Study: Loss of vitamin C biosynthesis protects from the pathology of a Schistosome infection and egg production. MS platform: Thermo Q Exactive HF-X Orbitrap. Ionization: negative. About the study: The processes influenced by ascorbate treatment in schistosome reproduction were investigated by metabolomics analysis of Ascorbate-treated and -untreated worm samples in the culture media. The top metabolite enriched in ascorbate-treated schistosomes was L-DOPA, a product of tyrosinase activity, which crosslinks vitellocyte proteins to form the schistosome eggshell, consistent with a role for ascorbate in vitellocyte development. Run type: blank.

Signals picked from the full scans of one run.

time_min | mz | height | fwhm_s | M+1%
4.72 | 136.863 | 7.8e4 | 8 | -
4.72 | 173.093 | 4.9e4 | 16 | -
4.74 | 115.004 | 5.3e5 | 24 | -
4.74 | 92.975 | 4.5e5 | 9 | -
4.74 | 141.048 | 2.2e5 | 15 | -
4.74 | 119.059 | 1.6e5 | 15 | -
4.74 | 309.171 | 1.2e5 | 20 | -
4.74 | 212.979 | 6.1e4 | 9 | -
4.74 | 360.932 | 5.7e4 | 16 | -
4.74 | 88.042 | 5.3e4 | 7 | -
4.74 | 202.051 | 5.3e4 | 15 | -
4.76 | 176.826 | 1.1e5 | 8 | -
4.76 | 225.088 | 9.4e4 | 12 | -
4.76 | 124.004 | 8.4e4 | 21 | -
4.76 | 384.952 | 5.4e4 | 44 | -
4.76 | 157.027 | 5.3e4 | 22 | -
4.77 | 352.105 | 7.1e4 | 87 | -
4.77 | 272.098 | 6.4e4 | 33 | -
4.79 | 73.029 | 1.5e6 | 16 | -
4.79 | 262.955 | 2.3e5 | 36 | -
4.79 | 255.157 | 2.0e5 | 20 | -
4.79 | 147.030 | 1.2e5 | 6 | -
4.79 | 255.241 | 1.2e5 | 6 | -
4.79 | 156.067 | 6.5e4 | 42 | -
4.79 | 255.244 | 5.6e4 | 6 | -
4.79 | 426.961 | 5.4e4 | 17 | -
4.79 | 360.990 | 5.3e4 | 23 | -
4.81 | 169.098 | 2.7e5 | 38 | -
4.81 | 246.981 | 1.9e5 | 37 | -
4.81 | 258.146 | 1.6e5 | 8 | -
4.81 | 344.958 | 1.3e5 | 19 | -
4.81 | 302.948 | 1.1e5 | 43 | -
4.81 | 236.919 | 1.1e5 | 23 | -
4.81 | 318.922 | 7.9e4 | 15 | -
4.83 | 328.985 | 8.6e4 | 19 | -
4.83 | 263.013 | 7.2e4 | 14 | -
4.83 | 259.074 | 6.3e4 | 29 | -
4.85 | 71.014 | 3.4e5 | 19 | -
4.85 | 278.929 | 7.5e4 | 20 | -
4.85 | 256.996 | 4.9e4 | 15 | -
4.87 | 278.987 | 5.5e4 | 40 | -
4.87 | 192.103 | 4.9e4 | 7 | -
4.89 | 187.109 | 2.0e5 | 10 | -
4.89 | 255.227 | 1.7e5 | 10 | -
4.89 | 101.981 | 1.1e5 | 14 | -
4.89 | 119.032 | 8.9e4 | 46 | -
4.89 | 136.863 | 8.6e4 | 14 | -
4.89 | 126.905 | 8.6e4 | 15 | -
4.89 | 213.067 | 5.1e4 | 14 | -
4.91 | 249.049 | 2.7e5 | 9 | -
4.91 | 283.274 | 6.9e4 | 28 | -
4.91 | 121.944 | 6.4e4 | 13 | -
4.91 | 204.064 | 5.4e4 | 13 | -
4.91 | 306.084 | 5.0e4 | 13 | -
4.93 | 347.933 | 5.5e4 | 10 | -
4.95 | 158.989 | 4.1e5 | 78 | -
4.95 | 127.897 | 1.6e5 | 53 | -
4.95 | 141.013 | 1.5e5 | 8 | -
4.95 | 262.049 | 1.1e5 | 14 | -
4.95 | 123.020 | 6.0e4 | 73 | -
4.97 | 246.075 | 3.6e5 | 14 | 13
4.97 | 140.986 | 2.8e5 | 9 | -
4.97 | 169.877 | 6.9e4 | 9 | -
4.97 | 172.832 | 6.9e4 | 8 | -
4.97 | 123.904 | 6.5e4 | 64 | -
4.97 | 163.051 | 6.0e4 | 70 | -
4.97 | 322.061 | 5.0e4 | 9 | -
4.99 | 201.026 | 1.9e6 | 20 | -
4.99 | 101.024 | 1.0e6 | 42 | -
4.99 | 147.045 | 2.7e5 | 13 | -
4.99 | 146.933 | 2.4e5 | 17 | -
4.99 | 148.970 | 1.9e5 | 20 | -
4.99 | 141.014 | 1.2e5 | 22 | -
5.01 | 232.975 | 1.4e5 | 6 | -
5.01 | 125.036 | 6.2e4 | 27 | -
5.03 | 147.963 | 1.2e5 | 18 | -
5.03 | 220.083 | 9.1e4 | 8 | -
5.03 | 164.111 | 8.3e4 | 14 | -
5.03 | 123.989 | 6.6e4 | 21 | -
5.03 | 159.887 | 6.1e4 | 13 | -
5.05 | 146.998 | 2.0e5 | 13 | -
5.05 | 244.130 | 1.0e5 | 12 | -
5.05 | 486.876 | 6.1e4 | 6 | -
5.05 | 210.005 | 6.0e4 | 8 | -
5.06 | 231.944 | 2.9e5 | 12 | -
5.06 | 241.899 | 2.3e5 | 7 | -
5.06 | 273.076 | 1.6e5 | 14 | -
5.06 | 130.992 | 1.5e5 | 13 | -
5.06 | 518.824 | 1.3e5 | 7 | -
5.06 | 146.962 | 1.3e5 | 17 | -
5.06 | 253.889 | 1.1e5 | 6 | -
5.06 | 316.921 | 1.1e5 | 9 | -
5.06 | 704.753 | 6.7e4 | 5 | -
5.06 | 179.056 | 6.6e4 | 45 | -
5.06 | 203.845 | 6.5e4 | 13 | -
5.06 | 164.938 | 5.7e4 | 20 | -
5.06 | 201.030 | 5.0e4 | 13 | -
5.08 | 222.874 | 1.9e6 | 8 | -
5.08 | 224.871 | 1.7e6 | 7 | 8
5.08 | 243.899 | 1.4e6 | 7 | -
5.08 | 162.940 | 6.5e5 | 23 | -
5.08 | 225.927 | 6.1e5 | 8 | -
5.08 | 245.895 | 5.5e5 | 7 | -
5.08 | 143.991 | 4.7e5 | 27 | -
5.08 | 249.893 | 3.7e5 | 7 | -
5.08 | 228.867 | 2.5e5 | 7 | -
5.08 | 240.902 | 2.4e5 | 8 | -
5.08 | 417.873 | 2.1e5 | 7 | -
5.08 | 251.890 | 2.0e5 | 7 | -
5.08 | 119.011 | 1.8e5 | 27 | -
5.08 | 433.847 | 1.7e5 | 8 | -
5.08 | 146.963 | 1.6e5 | 20 | -
5.08 | 332.895 | 1.5e5 | 8 | -
5.08 | 147.030 | 1.3e5 | 7 | -
5.08 | 401.899 | 1.3e5 | 8 | -
5.08 | 502.850 | 1.2e5 | 9 | -
5.08 | 119.032 | 1.2e5 | 24 | -
5.08 | 603.801 | 9.2e4 | 7 | -
5.08 | 247.893 | 9.1e4 | 5 | -
5.08 | 223.798 | 7.8e4 | 16 | -
5.08 | 348.869 | 7.7e4 | 8 | -
5.08 | 210.946 | 7.3e4 | 8 | -
5.08 | 180.989 | 6.5e4 | 10 | -
5.08 | 449.820 | 5.9e4 | 5 | -
5.08 | 186.959 | 5.6e4 | 13 | -
5.08 | 162.020 | 5.0e4 | 6 | -
5.10 | 199.849 | 6.0e5 | 13 | 16
5.10 | 199.851 | 3.4e5 | 9 | -
5.10 | 159.965 | 1.5e5 | 16 | -
5.10 | 206.975 | 1.2e5 | 12 | -
5.10 | 127.004 | 5.1e4 | 58 | -
5.12 | 219.978 | 1.7e5 | 15 | -
5.12 | 222.952 | 1.4e5 | 13 | -
5.12 | 283.176 | 1.2e5 | 38 | -
5.14 | 269.249 | 2.4e5 | 105 | -
5.14 | 141.013 | 1.7e5 | 40 | -
5.14 | 218.103 | 1.6e5 | 12 | -
5.14 | 204.000 | 9.5e4 | 16 | -
5.14 | 247.918 | 7.9e4 | 12 | -
5.14 | 338.043 | 7.2e4 | 21 | -
5.16 | 146.999 | 2.1e5 | 14 | -
5.16 | 322.069 | 2.0e5 | 21 | -
5.16 | 283.255 | 1.6e5 | 51 | -
5.16 | 283.353 | 1.2e5 | 28 | -
5.16 | 337.236 | 6.0e4 | 67 | -
5.16 | 146.971 | 5.7e4 | 12 | -
5.16 | 284.878 | 5.6e4 | 14 | -
5.16 | 350.907 | 4.9e4 | 15 | -
5.18 | 130.089 | 4.2e5 | 5 | -
5.18 | 299.259 | 8.1e4 | 21 | -
5.18 | 265.930 | 6.6e4 | 9 | -
5.18 | 144.075 | 5.6e4 | 15 | -
5.18 | 201.113 | 5.5e4 | 32 | -
5.18 | 179.035 | 5.2e4 | 53 | -
5.20 | 146.968 | 4.3e5 | 6 | -
5.20 | 223.020 | 2.9e5 | 46 | -
5.20 | 255.227 | 2.0e5 | 20 | -
5.20 | 219.007 | 6.2e4 | 14 | -
5.20 | 381.009 | 6.1e4 | 8 | -
5.22 | 272.099 | 1.3e5 | 16 | -
5.22 | 283.029 | 1.2e5 | 17 | -
5.22 | 147.030 | 1.1e5 | 8 | -
5.22 | 238.994 | 1.0e5 | 18 | -
5.22 | 294.094 | 5.0e4 | 13 | -
5.22 | 259.120 | 5.0e4 | 9 | -
5.22 | 179.071 | 4.9e4 | 16 | -
5.24 | 174.992 | 3.3e5 | 31 | -
5.24 | 118.992 | 1.4e5 | 37 | -
5.24 | 136.863 | 1.3e5 | 15 | -
5.24 | 146.970 | 1.1e5 | 22 | -
5.24 | 144.066 | 8.0e4 | 16 | -
5.24 | 278.929 | 5.5e4 | 10 | -
5.24 | 459.327 | 4.9e4 | 5 | -
5.26 | 173.045 | 4.3e5 | 9 | -
5.26 | 88.040 | 3.4e5 | 139 | -
5.26 | 228.064 | 2.2e5 | 13 | -
5.26 | 262.955 | 1.3e5 | 9 | -
5.26 | 119.947 | 1.2e5 | 13 | -
5.26 | 246.981 | 9.5e4 | 8 | -
5.26 | 203.104 | 9.3e4 | 13 | -
5.26 | 137.967 | 8.4e4 | 17 | -
5.26 | 360.932 | 7.8e4 | 6 | -
5.26 | 131.084 | 6.9e4 | 18 | -
5.26 | 170.080 | 6.2e4 | 11 | -
5.26 | 112.015 | 6.1e4 | 20 | -
5.26 | 278.986 | 6.1e4 | 7 | -
5.26 | 254.961 | 5.5e4 | 10 | -
5.28 | 212.091 | 1.0e6 | 8 | -
5.28 | 187.042 | 8.1e5 | 3 | -
5.28 | 215.065 | 3.9e5 | 9 | -
5.28 | 172.958 | 3.4e5 | 11 | -
5.28 | 181.009 | 1.4e5 | 13 | -
5.28 | 299.006 | 1.3e5 | 24 | -
5.28 | 283.164 | 1.2e5 | 6 | -
5.28 | 116.972 | 1.1e5 | 10 | -
5.28 | 119.038 | 1.1e5 | 13 | -
5.28 | 133.051 | 9.5e4 | 39 | -
5.28 | 124.004 | 9.2e4 | 21 | -
5.28 | 220.945 | 7.8e4 | 9 | -
5.28 | 335.069 | 7.5e4 | 7 | -
